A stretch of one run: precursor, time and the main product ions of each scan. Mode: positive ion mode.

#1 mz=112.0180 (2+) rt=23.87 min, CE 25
202.0777;25,
133.9745;41,
117.9596;34,
115.9639;32,
112.0180;39,
109.5152;59,
108.5175;82,
106.0149;34,
100.5099;30,
100.0111;31,
99.5122;39,
98.0072;65,
97.0096;100,
88.5031;39

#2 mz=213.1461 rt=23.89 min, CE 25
213.1462;100,
206.0594;10,
202.0777;26,
155.9239;10,
150.9636;10,
150.9373;16,
150.9300;20,
149.9406;17,
80.9608;8,
56.0674;10

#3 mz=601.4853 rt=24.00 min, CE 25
297.1004;15,
283.0848;18,
281.1060;13,
267.0898;20,
247.0124;11,
232.9954;9,
229.0015;100,
214.9858;36,
213.0066;42,
210.9912;9,
202.0777;16,
198.9909;12,
197.0116;22,
150.9328;9

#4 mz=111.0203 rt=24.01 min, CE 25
111.0203;8,
108.9583;5,
100.0112;5,
98.9615;7,
97.0095;28,
96.0094;5,
90.9478;7,
88.0043;100,
87.0041;56,
81.9092;4,
77.9988;19,
69.0448;43,
62.8848;4

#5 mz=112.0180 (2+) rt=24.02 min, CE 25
202.0777;18,
150.9339;16,
135.9699;17,
133.9747;17,
117.9594;51,
116.9721;19,
115.9640;64,
100.5099;26,
99.5121;48,
98.0072;29,
97.0096;38,
89.0020;67,
88.5031;56,
88.0042;100

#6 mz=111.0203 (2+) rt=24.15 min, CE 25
154.9902;24,
133.9746;29,
131.9742;47,
115.9640;48,
113.9637;45,
111.0202;46,
108.5175;68,
106.0148;33,
99.5121;44,
98.5120;75,
97.0095;100,
96.0094;39,
87.0041;65,
69.0448;64

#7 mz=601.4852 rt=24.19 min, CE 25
314.1583;11,
299.0800;9,
297.1011;9,
283.0857;16,
281.1060;15,
267.0899;20,
230.0022;10,
229.0015;100,
214.9859;34,
213.0067;27,
202.0777;13,
198.9908;13,
197.0115;17,
150.9315;9

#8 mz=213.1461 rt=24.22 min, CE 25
213.1461;100,
202.0777;30,
171.9598;21,
149.9401;18,
148.9432;19,
106.8660;12,
57.0042;11

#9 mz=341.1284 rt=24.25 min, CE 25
318.1360;36,
301.1410;100,
238.0412;37,
202.0777;92,
154.1640;43

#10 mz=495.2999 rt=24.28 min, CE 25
315.8802;43,
205.0857;34,
202.0777;100,
73.0397;40

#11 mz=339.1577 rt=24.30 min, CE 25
321.3152;37,
298.1312;82,
293.1259;42,
275.1153;100,
202.0777;87,
150.9389;32,
97.1013;37,
83.9436;31,
83.0856;48

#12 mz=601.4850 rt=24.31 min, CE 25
601.4856;100,
297.1001;4,
281.1058;7,
267.0902;6,
252.0174;7,
247.0118;8,
238.0023;3,
236.0233;3,
232.9966;4,
229.0014;25,
214.9860;10,
213.0064;8,
202.0777;5,
197.0117;5

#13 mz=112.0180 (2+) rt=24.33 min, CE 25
202.0777;17,
133.9747;18,
118.9672;12,
117.9595;25,
116.9718;13,
115.9640;43,
100.5099;32,
100.0110;13,
99.5121;38,
98.0073;20,
97.0094;20,
89.0020;51,
88.5032;43,
88.0043;100

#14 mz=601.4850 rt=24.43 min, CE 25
601.4853;19,
297.1004;21,
281.1062;25,
267.0905;20,
252.0171;22,
247.0122;45,
232.9964;22,
230.0017;12,
229.0015;100,
214.9857;33,
213.0065;33,
202.0777;20,
198.9910;12,
197.0115;24

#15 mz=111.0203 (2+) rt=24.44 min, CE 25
156.9905;22,
133.9744;29,
131.9742;53,
115.9640;60,
113.9636;73,
111.0202;52,
108.5175;89,
106.0148;34,
99.5122;47,
98.5120;100,
97.0095;99,
96.0092;38,
87.0041;50,
69.0448;78

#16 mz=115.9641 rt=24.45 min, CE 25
93.0366;29,
88.0758;31,
74.0965;42,
74.0601;97,
70.0652;100

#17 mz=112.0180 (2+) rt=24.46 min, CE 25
202.0777;19,
173.5469;15,
133.9742;16,
117.9594;33,
116.9617;15,
115.9639;55,
100.5098;30,
100.0109;17,
99.5122;42,
98.0073;27,
97.0095;37,
89.0020;59,
88.5032;33,
88.0042;100

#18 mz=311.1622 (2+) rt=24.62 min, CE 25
555.1490;38,
271.9837;47,
237.1124;64,
232.9260;44,
213.9406;38,
203.2849;40,
202.0777;100,
173.5449;59,
150.9409;41,
150.9339;54,
120.8033;39,
111.7460;41,
111.0815;41,
76.7772;42

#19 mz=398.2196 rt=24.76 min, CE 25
379.3136;50,
309.1106;39,
299.1137;38,
255.1947;57,
212.0955;34,
202.0777;100,
194.2110;44,
151.9984;45,
147.0656;35,
129.0546;92,
125.0482;39,
111.0442;49,
101.0922;36,
85.1012;55

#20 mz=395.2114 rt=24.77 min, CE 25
337.1819;44,
336.1861;37,
272.0918;42,
202.0777;100,
128.1630;47

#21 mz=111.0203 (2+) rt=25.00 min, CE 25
202.0777;21,
133.9747;30,
131.9742;37,
115.9640;44,
113.9636;47,
111.0202;39,
108.5175;67,
106.0149;33,
99.5122;35,
98.5120;80,
97.0095;96,
96.0093;45,
87.0041;50,
69.0448;100

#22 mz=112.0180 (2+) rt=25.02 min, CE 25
202.0777;25,
150.9377;13,
135.9703;13,
133.9745;19,
117.9595;27,
116.9719;21,
115.9639;51,
100.5099;37,
99.5122;36,
98.0074;14,
97.0094;33,
89.0019;70,
88.5032;49,
88.0043;100

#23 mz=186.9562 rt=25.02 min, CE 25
118.1274;100,
78.8951;98,
58.0551;88,
57.0518;83

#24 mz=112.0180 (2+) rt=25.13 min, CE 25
202.0777;19,
135.9697;10,
133.9746;12,
117.9594;27,
116.9717;11,
115.9639;46,
100.5098;20,
100.0113;17,
99.5122;34,
98.0071;20,
97.0096;38,
89.0020;67,
88.5032;52,
88.0043;100

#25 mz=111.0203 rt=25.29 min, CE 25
111.0202;30,
108.9890;9,
106.0148;12,
100.0111;19,
97.0095;88,
96.0094;19,
88.0044;8,
87.0041;44,
74.8788;7,
69.0448;100

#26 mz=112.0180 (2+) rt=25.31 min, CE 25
202.0777;23,
135.9699;13,
135.4720;12,
133.9747;26,
117.9593;23,
116.9715;17,
115.9640;49,
100.5100;27,
99.5121;52,
98.0073;22,
97.0093;31,
89.0020;65,
88.5032;58,
88.0043;100

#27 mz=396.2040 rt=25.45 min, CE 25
373.1877;100,
356.1367;58,
334.1905;39,
218.7626;41,
202.0777;87,
162.1513;38,
152.8908;37,
118.1091;37,
80.9720;31,
63.9841;36

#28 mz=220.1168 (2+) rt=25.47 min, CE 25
372.9844;33,
306.8456;33,
202.0777;100,
199.1088;34,
192.7823;37,
173.5447;83,
160.4824;32,
144.9153;38,
139.5545;34,
133.3118;37,
130.4823;37,
109.1311;36,
107.1974;35,
72.8561;34

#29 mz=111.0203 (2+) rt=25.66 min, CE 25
202.0777;16,
133.9745;21,
131.9742;26,
116.9719;21,
115.9641;58,
113.9636;62,
99.5122;48,
98.5120;31,
97.0096;31,
88.5032;23,
88.0043;100,
87.0040;63,
78.9988;16,
69.0448;84

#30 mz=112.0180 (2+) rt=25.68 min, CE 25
202.0777;24,
135.9704;18,
133.9749;17,
117.9594;32,
116.9616;15,
115.9640;39,
100.5099;34,
100.0109;16,
99.5121;53,
98.0073;25,
97.0096;30,
89.0020;75,
88.5032;59,
88.0043;100

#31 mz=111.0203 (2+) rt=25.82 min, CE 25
133.9747;26,
131.9742;33,
115.9639;28,
113.9635;40,
111.0203;37,
108.5175;70,
106.0148;23,
100.0111;25,
99.5122;51,
98.5119;48,
97.0094;89,
96.0094;22,
87.0040;34,
69.0448;100

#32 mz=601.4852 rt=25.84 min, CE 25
601.4855;100,
299.0798;3,
297.1012;2,
283.0851;4,
281.1058;7,
267.0901;5,
247.0122;3,
230.0016;3,
229.0015;27,
214.9859;11,
213.0066;10,
202.0777;3,
198.9912;3,
197.0116;5

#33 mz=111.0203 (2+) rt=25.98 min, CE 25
173.5452;33,
133.9745;26,
131.9741;24,
115.9639;55,
113.9635;37,
111.0201;56,
108.5175;93,
99.5121;41,
98.5119;47,
97.0095;95,
96.0093;27,
88.5032;24,
87.0040;36,
69.0448;100

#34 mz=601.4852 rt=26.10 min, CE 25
601.4855;100,
297.1006;4,
283.0851;7,
281.1056;10,
267.0899;5,
252.0172;8,
247.0119;9,
236.0225;3,
232.9964;7,
229.0015;27,
214.9860;6,
213.0066;9,
202.0777;3,
197.0114;6

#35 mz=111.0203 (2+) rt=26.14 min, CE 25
173.5423;31,
131.9742;27,
115.9639;46,
113.9636;39,
111.0202;42,
108.5175;94,
106.0147;34,
100.0110;38,
99.5122;31,
98.5120;45,
97.0095;95,
88.5033;28,
87.0040;40,
69.0448;100

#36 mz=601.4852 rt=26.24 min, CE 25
601.4860;100,
299.0795;4,
297.1002;7,
283.0845;8,
281.1058;11,
267.0901;10,
252.0177;9,
247.0121;16,
232.9964;8,
229.0015;43,
214.9858;13,
213.0066;14,
198.9911;5,
197.0116;9

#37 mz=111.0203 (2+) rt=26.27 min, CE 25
202.0777;15,
133.9745;18,
131.9743;12,
116.9718;11,
115.9640;40,
113.9637;32,
99.5121;39,
98.5119;16,
97.0096;23,
88.5031;25,
88.0043;100,
87.0041;56,
77.9988;10,
69.0448;94

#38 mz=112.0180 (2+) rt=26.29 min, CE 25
202.0777;31,
173.5465;26,
133.9748;20,
117.9596;24,
116.9719;26,
115.9640;54,
100.5099;43,
99.5121;51,
98.0072;34,
97.0095;39,
90.5072;18,
89.0020;98,
88.5033;70,
88.0043;100

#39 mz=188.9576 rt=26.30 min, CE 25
165.9415;8,
147.9310;45,
106.9045;100

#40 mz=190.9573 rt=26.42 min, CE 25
167.9413;11,
149.9306;45,
149.0233;7,
108.9042;100,
59.0492;6

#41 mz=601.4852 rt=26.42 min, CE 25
299.0799;10,
283.0848;10,
281.1057;20,
267.0902;18,
252.0176;21,
247.0122;28,
238.0021;11,
232.9964;17,
230.0014;9,
229.0015;100,
214.9858;33,
213.0066;32,
198.9908;9,
197.0116;23

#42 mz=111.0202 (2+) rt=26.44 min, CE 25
202.0777;15,
133.9744;14,
131.9743;13,
116.9718;12,
115.9640;28,
113.9636;27,
99.5122;35,
98.5120;17,
97.0095;25,
88.5031;37,
88.0042;100,
87.0041;51,
77.9988;13,
69.0448;87

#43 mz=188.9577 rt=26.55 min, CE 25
188.9577;7,
165.9415;9,
147.9309;43,
106.9045;100

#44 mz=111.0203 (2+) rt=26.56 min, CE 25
202.0777;16,
131.9742;16,
115.9641;37,
113.9635;17,
111.0202;42,
108.5176;61,
106.0148;21,
100.0112;23,
99.5121;27,
98.5121;27,
97.0095;59,
88.0042;14,
87.0042;15,
69.0448;100

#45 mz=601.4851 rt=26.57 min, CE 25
299.0799;13,
283.0853;12,
281.1057;26,
267.0903;15,
252.0174;29,
247.0123;30,
232.9966;15,
230.0014;13,
229.0015;100,
214.9859;30,
213.0066;35,
202.0777;12,
198.9909;15,
197.0115;23

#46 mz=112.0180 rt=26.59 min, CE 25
112.0182;16,
89.0020;61,
88.0043;100,
76.0071;12,
69.0673;12,
69.0448;17

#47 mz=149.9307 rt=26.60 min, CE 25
147.5414;91,
142.0869;87,
117.6343;100,
112.8512;89,
82.2177;100,
80.3183;85,
79.9072;88,
62.4209;92,
61.7049;83

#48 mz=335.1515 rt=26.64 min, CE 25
335.1514;100,
282.2213;29,
267.0893;53,
265.0736;38,
202.0777;80,
189.0061;33,
170.9955;27,
157.9111;26,
96.9862;24,
75.0799;23

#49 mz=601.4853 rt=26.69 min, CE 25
601.4856;100,
283.0850;3,
281.1056;7,
267.0903;4,
252.0175;6,
247.0119;8,
238.0019;3,
232.9961;4,
230.0013;3,
229.0014;24,
214.9858;8,
213.0065;9,
198.9909;3,
197.0116;5

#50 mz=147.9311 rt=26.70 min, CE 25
130.0435;6,
123.9642;100,
105.9537;15,
64.9273;46

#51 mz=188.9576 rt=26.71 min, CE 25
165.9415;10,
147.9310;47,
106.9045;100

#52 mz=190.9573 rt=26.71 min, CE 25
167.9413;11,
149.9306;45,
149.0231;4,
108.9042;100,
59.0492;4

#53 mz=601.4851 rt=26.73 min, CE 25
601.4858;100,
299.0804;7,
297.1003;8,
283.0847;9,
282.1069;5,
281.1057;12,
267.0898;12,
247.0122;8,
230.0016;14,
229.0015;70,
214.9859;26,
213.0066;21,
198.9909;6,
197.0115;13

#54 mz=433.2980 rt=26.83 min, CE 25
433.2980;28,
393.2974;100,
267.0907;5,
247.0113;6,
229.0016;14,
213.0069;5,
202.0777;8

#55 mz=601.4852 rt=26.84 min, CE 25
601.4855;100,
299.0796;2,
297.1008;2,
283.0848;4,
281.1058;7,
267.0903;3,
252.0175;5,
247.0119;5,
238.0018;2,
232.9964;3,
229.0014;18,
214.9858;4,
213.0065;7,
197.0116;5

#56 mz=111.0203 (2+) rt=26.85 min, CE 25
202.0777;15,
156.9904;10,
133.9746;13,
115.9640;38,
113.9635;17,
111.0202;20,
108.5175;29,
106.0148;15,
100.0112;18,
99.5121;31,
98.5121;12,
97.0095;44,
87.0042;12,
69.0448;100

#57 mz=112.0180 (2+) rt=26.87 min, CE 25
202.0777;52,
173.5475;29,
133.9746;36,
116.9716;26,
115.9641;57,
109.5153;46,
108.5175;90,
100.5099;33,
100.0111;64,
99.5121;39,
98.0072;65,
97.0095;100,
88.5034;48,
70.0481;25

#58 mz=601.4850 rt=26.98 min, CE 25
601.4858;100,
297.1006;2,
283.0847;3,
281.1056;4,
267.0899;3,
252.0176;4,
247.0121;5,
238.0018;2,
232.9964;3,
229.0015;19,
214.9858;6,
213.0065;6,
198.9909;2,
197.0116;4

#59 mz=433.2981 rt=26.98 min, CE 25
433.2985;47,
393.2983;100,
297.1013;5,
283.0852;7,
281.1057;7,
267.0902;7,
229.0016;25,
214.9858;13,
213.0065;9,
202.0777;10,
197.0120;5

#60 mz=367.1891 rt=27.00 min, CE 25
327.0785;49,
326.1629;35,
321.1576;40,
315.0030;34,
303.1465;100,
285.1352;55,
270.0104;30,
251.9783;37,
202.0777;80,
194.1442;31,
178.1217;30,
150.9330;33,
150.9220;34,
107.9464;31

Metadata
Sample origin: Homo sapiens
Mass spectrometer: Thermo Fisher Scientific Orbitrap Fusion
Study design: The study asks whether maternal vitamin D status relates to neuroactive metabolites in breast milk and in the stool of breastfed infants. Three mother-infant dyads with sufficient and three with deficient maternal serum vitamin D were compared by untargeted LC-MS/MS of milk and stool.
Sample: clinical group: maternal vitamin D deficient (25-D <20 ng/mL); extract: methanol; material: infant stool; sample source: Infant Stool MS Ionization; vitamin d status: Low
Dataset: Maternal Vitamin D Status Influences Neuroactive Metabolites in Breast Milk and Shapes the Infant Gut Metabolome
